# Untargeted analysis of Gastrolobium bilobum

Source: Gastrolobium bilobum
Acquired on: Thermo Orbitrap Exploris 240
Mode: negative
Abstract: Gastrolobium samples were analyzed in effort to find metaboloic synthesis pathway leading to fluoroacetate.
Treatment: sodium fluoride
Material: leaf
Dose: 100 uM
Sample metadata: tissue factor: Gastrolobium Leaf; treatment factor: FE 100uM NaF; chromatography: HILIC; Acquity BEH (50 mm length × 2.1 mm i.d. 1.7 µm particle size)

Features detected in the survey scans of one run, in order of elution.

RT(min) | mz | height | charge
1.90 | 129.9758 | 2.8e5 | -
1.90 | 245.0779 | 1.7e5 | -
1.90 | 116.9285 | 1.7e5 | -
1.90 | 182.0662 | 1.6e5 | -
1.90 | 307.0413 | 1.3e5 | -
1.90 | 281.0618 | 1.1e5 | -
1.90 | 129.0193 | 1.1e5 | -
1.90 | 307.0645 | 1.0e5 | -
1.90 | 190.8883 | 9.1e4 | -
1.90 | 473.1874 | 7.7e4 | -
1.90 | 165.0405 | 7.4e4 | -
1.90 | 357.0892 | 7.1e4 | -
1.90 | 228.0714 | 6.6e4 | -
1.90 | 275.9944 | 6.5e4 | -
1.90 | 114.0277 | 6.0e4 | -
1.90 | 503.0399 | 5.4e4 | -
1.90 | 118.9926 | 4.9e5 | -
1.90 | 220.0826 | 3.4e5 | -
1.90 | 59.0138 | 2.9e5 | -
1.90 | 208.0285 | 2.5e5 | -
1.90 | 375.0284 | 1.9e5 | -
1.90 | 344.9791 | 1.7e5 | -
1.90 | 201.1245 | 1.6e5 | -
1.90 | 443.0162 | 1.1e5 | -
1.90 | 194.9886 | 9.0e4 | -
1.90 | 245.0433 | 8.8e4 | -
1.90 | 156.0527 | 7.9e4 | -
1.90 | 184.8897 | 6.1e4 | -
1.90 | 327.0848 | 5.8e4 | -
1.90 | 222.0983 | 3.4e5 | -
1.90 | 313.1142 | 2.5e5 | 1
1.90 | 268.1039 | 1.6e5 | -
1.90 | 248.0539 | 1.3e5 | -
1.90 | 316.0414 | 1.2e5 | -
1.90 | 163.9858 | 9.7e4 | -
1.90 | 84.9907 | 8.1e4 | -
1.90 | 188.8876 | 7.5e4 | -
1.90 | 511.0033 | 6.2e4 | -
1.90 | 255.0722 | 1.6e5 | -
1.90 | 468.8967 | 1.5e5 | -
